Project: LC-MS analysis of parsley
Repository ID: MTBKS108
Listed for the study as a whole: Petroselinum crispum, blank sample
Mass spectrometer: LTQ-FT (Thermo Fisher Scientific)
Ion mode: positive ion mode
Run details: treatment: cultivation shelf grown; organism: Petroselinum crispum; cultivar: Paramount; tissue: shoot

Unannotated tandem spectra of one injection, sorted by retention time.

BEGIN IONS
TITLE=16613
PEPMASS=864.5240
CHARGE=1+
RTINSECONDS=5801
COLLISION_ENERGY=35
573.3736 129
595.3539 112
750.0739 122
764.7608 139
765.5936 196
831.6212 387
832.6042 202
845.4484 125
846.7034 896
847.5159 999
END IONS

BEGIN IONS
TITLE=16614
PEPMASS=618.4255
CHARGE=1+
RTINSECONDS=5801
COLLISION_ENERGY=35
221.1429 165
225.1395 87
337.2960 84
377.4079 86
431.5136 142
525.3697 184
581.4601 222
582.5385 135
599.5110 999
600.5054 490
END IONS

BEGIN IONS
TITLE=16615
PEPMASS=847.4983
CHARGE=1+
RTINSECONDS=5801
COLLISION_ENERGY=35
491.4341 225
521.4162 213
569.3867 148
683.2402 280
749.5156 309
787.6255 260
802.4717 240
815.6498 999
828.6045 159
829.5760 287
END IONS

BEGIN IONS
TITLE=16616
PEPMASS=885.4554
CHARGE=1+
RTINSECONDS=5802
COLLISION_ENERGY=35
557.4788 266
559.5522 95
716.0612 95
721.4388 999
758.6718 77
785.7587 94
841.1791 163
849.0079 87
849.6401 97
867.0325 258
END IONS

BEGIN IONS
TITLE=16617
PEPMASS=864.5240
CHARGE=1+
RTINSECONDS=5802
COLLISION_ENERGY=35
329.3672 39
399.4464 42
631.5049 43
679.2497 96
766.5268 38
805.4399 38
808.1266 42
821.5192 51
847.3683 999
848.5810 248
END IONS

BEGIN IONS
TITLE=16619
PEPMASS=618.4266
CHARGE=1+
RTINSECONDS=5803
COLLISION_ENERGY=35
221.0545 149
223.1001 82
225.2180 72
233.2232 77
431.4229 183
525.5234 99
581.5554 200
582.4882 144
599.4808 999
600.4854 483
END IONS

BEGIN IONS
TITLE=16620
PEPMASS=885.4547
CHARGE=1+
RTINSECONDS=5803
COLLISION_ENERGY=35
517.4210 79
557.4830 438
705.0078 92
721.5008 999
772.5298 118
828.4915 129
841.5568 78
849.5471 82
866.3572 123
867.4631 389
END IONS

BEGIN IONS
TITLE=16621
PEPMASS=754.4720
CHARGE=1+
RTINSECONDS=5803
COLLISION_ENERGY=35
360.3519 236
492.5405 518
512.3903 381
556.4995 379
613.7645 240
682.7300 287
694.8715 380
718.7571 489
735.5908 716
736.6495 999
END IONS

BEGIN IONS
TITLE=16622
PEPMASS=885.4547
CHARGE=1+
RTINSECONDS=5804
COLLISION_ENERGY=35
557.4424 253
558.5042 87
721.4186 999
722.5923 519
741.6880 93
769.6469 78
839.9018 102
841.9417 88
867.5098 252
868.5915 125
END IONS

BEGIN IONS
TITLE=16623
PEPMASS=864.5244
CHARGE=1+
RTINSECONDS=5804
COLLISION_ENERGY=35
300.9713 88
353.2237 92
495.4637 51
591.3062 47
679.3481 61
682.8705 63
829.5392 44
846.8172 193
847.5224 999
848.6318 295
END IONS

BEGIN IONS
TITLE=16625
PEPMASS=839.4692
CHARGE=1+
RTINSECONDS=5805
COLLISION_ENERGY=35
455.4020 213
471.0809 444
527.3225 474
573.3490 309
613.7845 236
667.7330 322
675.5925 368
802.2933 219
820.6618 575
821.6276 999
END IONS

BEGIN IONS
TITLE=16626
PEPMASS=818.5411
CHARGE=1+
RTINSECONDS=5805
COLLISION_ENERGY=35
271.0082 246
489.5197 184
693.5240 200
694.5477 196
754.0772 205
760.5673 292
782.3113 213
787.4883 211
791.4679 180
800.3940 999
END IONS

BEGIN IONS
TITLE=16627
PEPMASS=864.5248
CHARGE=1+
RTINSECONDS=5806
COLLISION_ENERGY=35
301.1662 81
309.0945 42
353.3027 64
583.0347 60
679.4677 157
735.2745 36
759.2573 40
846.7513 179
847.4789 999
848.4266 209
END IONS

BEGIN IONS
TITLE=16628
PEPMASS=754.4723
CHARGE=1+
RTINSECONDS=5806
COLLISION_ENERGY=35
234.8206 467
428.6558 488
500.0796 456
625.8754 362
628.7502 451
708.5702 382
709.6333 495
710.6070 470
735.8295 584
736.6615 999
END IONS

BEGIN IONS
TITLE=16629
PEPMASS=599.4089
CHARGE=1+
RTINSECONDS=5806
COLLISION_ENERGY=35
221.1664 298
365.3432 85
391.3403 196
415.2519 651
507.4091 444
508.4351 146
563.4328 147
564.5726 88
581.5110 999
582.4879 500
END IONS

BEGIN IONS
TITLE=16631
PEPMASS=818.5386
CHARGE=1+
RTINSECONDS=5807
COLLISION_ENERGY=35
507.2728 765
519.6167 617
523.4213 462
539.3687 756
694.7000 512
747.7401 493
758.6258 700
771.9853 651
799.8776 999
800.6999 919
END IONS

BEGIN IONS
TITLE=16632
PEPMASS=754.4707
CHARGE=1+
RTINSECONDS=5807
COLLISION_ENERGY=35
249.1310 198
468.3768 295
556.5308 333
564.3047 222
710.3954 254
711.2463 309
722.5185 225
736.1605 999
736.9163 382
737.6771 212
END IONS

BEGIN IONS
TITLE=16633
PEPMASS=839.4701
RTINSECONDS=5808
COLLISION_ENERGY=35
471.2838 279
527.3584 999
657.4914 354
667.5008 264
675.5436 554
781.7702 295
795.4234 287
803.4936 292
820.5742 810
821.5898 908
END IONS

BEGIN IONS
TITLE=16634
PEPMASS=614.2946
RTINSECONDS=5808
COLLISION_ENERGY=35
379.3001 130
415.3188 490
461.3587 167
521.5909 123
553.4241 138
554.5756 138
567.5876 196
595.5073 999
596.4863 507
597.5224 239
END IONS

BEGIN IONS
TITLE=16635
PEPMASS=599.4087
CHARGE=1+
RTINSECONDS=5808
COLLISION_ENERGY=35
221.1590 280
311.1830 77
391.2455 134
415.3231 684
507.4726 470
508.5284 141
563.3950 157
571.6038 85
581.5436 999
582.5956 448
END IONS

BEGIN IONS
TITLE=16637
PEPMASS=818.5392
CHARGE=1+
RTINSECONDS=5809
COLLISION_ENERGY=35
480.5826 260
492.8708 333
493.4946 192
551.3809 224
693.3035 519
708.6677 255
773.5046 572
774.7733 199
799.7516 545
800.7115 999
END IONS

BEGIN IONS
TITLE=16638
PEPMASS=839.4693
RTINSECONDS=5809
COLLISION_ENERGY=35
471.1992 428
527.2582 641
529.4084 356
557.1113 214
675.5965 445
713.8308 315
753.5539 381
811.2724 216
820.5392 543
821.5514 999
END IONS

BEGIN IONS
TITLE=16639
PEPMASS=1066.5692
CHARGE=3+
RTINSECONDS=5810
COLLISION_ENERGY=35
653.4379 103
666.5858 88
744.1526 68
815.4652 999
816.6418 421
863.2007 61
869.7076 82
894.5004 96
1021.7329 99
1048.3477 251
END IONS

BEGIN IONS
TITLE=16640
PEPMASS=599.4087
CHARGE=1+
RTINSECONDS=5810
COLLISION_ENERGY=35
221.1557 311
287.2851 96
299.3372 98
391.3425 120
507.4283 600
525.4748 100
563.4811 203
571.5246 119
580.5953 367
581.4993 999
END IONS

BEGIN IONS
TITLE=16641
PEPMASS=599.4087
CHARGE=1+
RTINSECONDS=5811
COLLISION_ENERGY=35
221.0845 338
233.1997 98
365.4012 114
391.3410 169
415.3539 835
507.4063 541
508.4303 117
563.6535 95
581.4487 999
582.5517 521
END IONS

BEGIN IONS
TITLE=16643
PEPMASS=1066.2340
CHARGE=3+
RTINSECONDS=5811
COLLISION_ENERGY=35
404.1940 122
541.4617 148
684.6289 79
736.4174 124
741.9213 83
815.6620 999
816.4956 324
937.6810 184
954.6001 159
1047.9895 370
END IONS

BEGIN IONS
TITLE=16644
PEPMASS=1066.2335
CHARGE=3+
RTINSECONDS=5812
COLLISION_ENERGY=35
387.6239 173
637.4645 186
677.6392 195
772.8477 188
816.4867 999
817.4923 461
851.8577 187
952.6196 212
979.9502 307
1048.5878 679
END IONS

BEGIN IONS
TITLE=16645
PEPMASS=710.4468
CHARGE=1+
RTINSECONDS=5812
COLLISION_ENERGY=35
291.3131 161
604.2999 126
608.5525 131
615.8163 120
642.1938 192
651.7205 140
662.6299 117
664.3206 999
691.5707 548
692.6655 390
END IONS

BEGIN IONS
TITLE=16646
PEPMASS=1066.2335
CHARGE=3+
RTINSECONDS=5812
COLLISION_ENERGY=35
758.1278 414
816.5714 999
817.6792 355
895.7991 433
903.8273 224
932.1227 385
947.5251 251
990.6151 216
1049.2311 368
1050.0948 247
END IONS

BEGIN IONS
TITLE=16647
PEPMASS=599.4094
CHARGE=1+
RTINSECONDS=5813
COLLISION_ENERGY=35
221.2404 205
299.1956 90
391.3427 132
417.4089 63
419.3147 87
507.5107 438
563.5662 97
571.4708 90
580.3917 230
581.4703 999
END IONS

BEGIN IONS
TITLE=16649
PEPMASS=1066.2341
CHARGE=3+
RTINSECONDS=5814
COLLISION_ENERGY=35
815.5923 392
816.5614 999
823.8440 386
842.1001 353
856.3781 451
884.4493 235
938.9839 558
978.4827 270
1007.9529 241
1048.7955 502
END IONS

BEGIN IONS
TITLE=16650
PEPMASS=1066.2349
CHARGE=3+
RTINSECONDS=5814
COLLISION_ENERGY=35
423.6206 210
455.3752 210
481.2916 166
673.4618 149
815.7572 999
816.6019 552
965.6586 148
969.2632 155
1005.9797 504
1068.1439 310
END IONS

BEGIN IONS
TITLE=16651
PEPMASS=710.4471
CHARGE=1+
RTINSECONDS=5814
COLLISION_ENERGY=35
380.2161 105
526.6260 89
537.2548 129
565.5141 104
605.1092 89
650.7841 114
651.5609 145
664.3738 999
691.7969 575
692.7663 390
END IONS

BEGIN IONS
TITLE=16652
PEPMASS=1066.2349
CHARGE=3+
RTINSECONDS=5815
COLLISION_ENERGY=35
744.5255 452
785.3710 291
815.5315 410
816.5433 999
869.7219 583
941.5682 358
1012.6620 785
1021.7340 300
1048.7599 948
1068.0815 342
END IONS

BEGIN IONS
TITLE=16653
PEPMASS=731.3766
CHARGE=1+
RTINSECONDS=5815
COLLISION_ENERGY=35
453.2559 999
519.5261 250
558.8898 312
619.4146 269
684.3312 227
685.3271 273
687.4047 272
712.6216 631
713.5342 781
715.5679 182
END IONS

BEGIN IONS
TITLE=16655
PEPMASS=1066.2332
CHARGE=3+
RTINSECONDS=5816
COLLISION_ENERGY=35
510.4809 547
695.7214 322
697.7039 249
772.9733 311
804.5282 396
815.7280 379
816.4772 999
979.5784 270
1048.5848 292
1067.8928 759
END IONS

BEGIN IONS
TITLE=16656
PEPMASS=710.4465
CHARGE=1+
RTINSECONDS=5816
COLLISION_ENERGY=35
608.4561 414
629.6092 282
650.4523 518
651.3777 710
661.5075 246
663.8501 309
664.6414 735
691.7685 467
692.5038 999
693.3999 325
END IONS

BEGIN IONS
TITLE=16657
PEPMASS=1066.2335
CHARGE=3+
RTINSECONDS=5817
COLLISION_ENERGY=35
523.1503 493
678.5520 459
763.0612 450
815.5924 628
816.7385 999
966.9049 533
983.5435 461
1068.1558 575
1091.9836 601
1346.3596 462
END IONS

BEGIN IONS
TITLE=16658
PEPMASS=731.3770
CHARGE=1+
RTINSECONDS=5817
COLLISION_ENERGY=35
311.2543 238
437.4297 254
453.1003 744
515.4936 384
535.2055 353
619.6584 239
673.3124 272
674.7427 365
712.7993 999
713.7007 545
END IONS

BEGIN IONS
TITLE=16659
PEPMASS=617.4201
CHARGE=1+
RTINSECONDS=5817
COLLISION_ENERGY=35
221.1680 89
427.4138 92
431.3570 83
525.5784 142
559.5660 71
570.6705 85
580.5283 92
581.6017 214
598.4434 429
599.5694 999
END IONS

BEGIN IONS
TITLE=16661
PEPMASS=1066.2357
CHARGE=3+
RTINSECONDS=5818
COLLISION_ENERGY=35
711.4506 131
723.5045 181
789.6230 137
815.6818 999
825.6425 190
883.7538 127
896.6333 169
903.9100 202
960.3530 224
1047.7744 352
END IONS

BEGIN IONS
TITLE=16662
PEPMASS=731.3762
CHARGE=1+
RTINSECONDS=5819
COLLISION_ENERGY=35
403.0011 222
414.3490 276
417.3452 270
427.6793 246
453.3409 662
491.2277 247
519.5176 448
573.6324 305
712.5056 999
713.7507 985
END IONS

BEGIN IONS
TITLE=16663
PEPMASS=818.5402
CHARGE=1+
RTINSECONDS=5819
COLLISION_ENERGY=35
379.2412 275
541.1269 266
645.7305 425
647.7431 292
654.4863 295
733.5436 295
758.6469 285
787.5062 578
800.9948 587
801.7344 999
END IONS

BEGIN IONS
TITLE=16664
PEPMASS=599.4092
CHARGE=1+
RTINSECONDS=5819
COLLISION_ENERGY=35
221.1475 238
377.3712 79
391.3616 136
419.4014 98
431.2753 96
507.4011 486
541.3823 91
563.6727 130
580.5042 174
581.4791 999
END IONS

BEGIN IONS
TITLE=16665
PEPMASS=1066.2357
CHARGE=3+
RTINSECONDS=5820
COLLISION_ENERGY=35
708.4358 386
711.9171 822
737.6996 444
786.1570 390
816.6610 692
935.2194 403
966.7294 940
999.7271 628
1049.2167 999
1068.1938 873
END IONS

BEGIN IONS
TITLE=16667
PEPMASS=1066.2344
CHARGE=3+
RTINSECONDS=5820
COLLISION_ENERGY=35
346.9874 226
674.5452 308
815.4774 999
816.7329 378
839.7997 317
877.7777 238
931.6709 266
1019.6853 210
1020.7350 534
1048.1777 292
END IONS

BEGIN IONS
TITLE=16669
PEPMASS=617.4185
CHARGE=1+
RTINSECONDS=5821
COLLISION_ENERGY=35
221.0653 116
427.3965 70
431.3892 117
497.4594 89
525.5348 84
559.5324 83
580.6802 73
581.4747 130
598.4942 265
599.4514 999
END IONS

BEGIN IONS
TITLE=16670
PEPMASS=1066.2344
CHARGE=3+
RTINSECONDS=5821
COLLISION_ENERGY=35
489.3129 529
758.5338 563
816.4943 924
1005.0452 725
1015.5481 451
1024.0809 999
1048.8416 632
1068.2180 644
1119.3345 564
1356.8163 910
END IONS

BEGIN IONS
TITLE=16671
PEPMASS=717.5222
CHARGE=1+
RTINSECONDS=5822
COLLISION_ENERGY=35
369.2405 177
437.2270 784
438.2805 946
439.2490 347
519.5619 681
520.4102 999
521.5101 856
545.4547 189
681.6509 194
699.6367 840
END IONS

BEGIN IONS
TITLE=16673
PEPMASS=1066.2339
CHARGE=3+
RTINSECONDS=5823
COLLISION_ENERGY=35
763.4812 387
816.7727 392
833.4364 496
863.8967 420
935.7463 327
995.6318 416
1008.0275 276
1030.0811 490
1047.4492 999
1048.5552 281
END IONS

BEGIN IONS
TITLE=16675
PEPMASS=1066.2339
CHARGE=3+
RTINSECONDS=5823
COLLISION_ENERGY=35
1000.6382 736
1014.9294 554
1015.7159 570
1016.5636 603
1068.1235 839
1087.9764 614
1092.7522 851
1356.7302 592
1431.6079 497
1462.5841 999
END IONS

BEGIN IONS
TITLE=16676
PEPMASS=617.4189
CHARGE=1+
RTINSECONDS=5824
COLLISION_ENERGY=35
221.2126 147
355.3233 112
377.4659 101
427.4306 85
431.4846 99
524.4926 115
559.5089 217
581.4434 180
598.5399 491
599.5172 999
END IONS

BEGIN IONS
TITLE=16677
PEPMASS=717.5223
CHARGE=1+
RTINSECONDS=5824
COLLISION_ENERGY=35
407.3263 373
437.3502 290
438.3273 838
439.3014 656
519.3837 507
520.4014 702
521.3457 666
545.5828 439
591.7227 231
699.4326 999
END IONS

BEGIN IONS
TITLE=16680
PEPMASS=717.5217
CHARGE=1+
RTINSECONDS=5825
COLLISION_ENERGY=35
389.3649 205
437.3777 412
438.3692 482
497.4707 159
519.6250 256
520.4720 354
521.4792 515
545.5179 316
605.4755 256
699.6517 999
END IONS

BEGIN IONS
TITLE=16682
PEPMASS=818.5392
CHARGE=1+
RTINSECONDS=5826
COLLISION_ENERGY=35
449.2346 280
493.3507 539
494.4729 317
721.5718 312
732.0414 464
732.8895 509
759.7228 529
772.8160 437
800.5139 512
801.4861 999
END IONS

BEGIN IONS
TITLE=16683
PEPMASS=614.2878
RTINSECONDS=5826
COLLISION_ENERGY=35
415.2510 289
498.3455 129
522.3067 135
527.2018 161
553.6259 134
567.5768 246
568.3989 541
595.4992 999
596.4296 585
597.4175 725
END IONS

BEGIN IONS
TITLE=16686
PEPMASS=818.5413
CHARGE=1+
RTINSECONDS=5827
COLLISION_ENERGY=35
537.6675 434
541.4117 323
591.4597 282
629.5394 320
721.3934 410
733.6749 717
761.5781 471
773.7870 387
800.6138 514
801.5623 999
END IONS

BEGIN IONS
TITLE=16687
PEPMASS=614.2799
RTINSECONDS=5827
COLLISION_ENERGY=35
415.1089 290
498.3903 197
521.7693 132
539.5530 123
567.7889 410
568.4194 521
577.3928 180
595.4742 999
596.4532 501
597.3635 596
END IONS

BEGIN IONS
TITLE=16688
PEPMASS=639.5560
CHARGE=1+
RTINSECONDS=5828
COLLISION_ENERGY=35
387.2408 127
389.2803 403
406.8312 253
579.3297 777
580.3510 188
610.3791 129
611.4980 151
621.3747 999
622.4715 171
624.3273 170
END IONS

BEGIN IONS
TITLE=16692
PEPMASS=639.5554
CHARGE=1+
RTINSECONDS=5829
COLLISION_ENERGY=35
389.2371 337
407.0460 198
579.3537 606
580.3196 255
581.4649 126
610.3564 100
611.4868 160
621.3968 999
622.4477 150
624.2828 146
END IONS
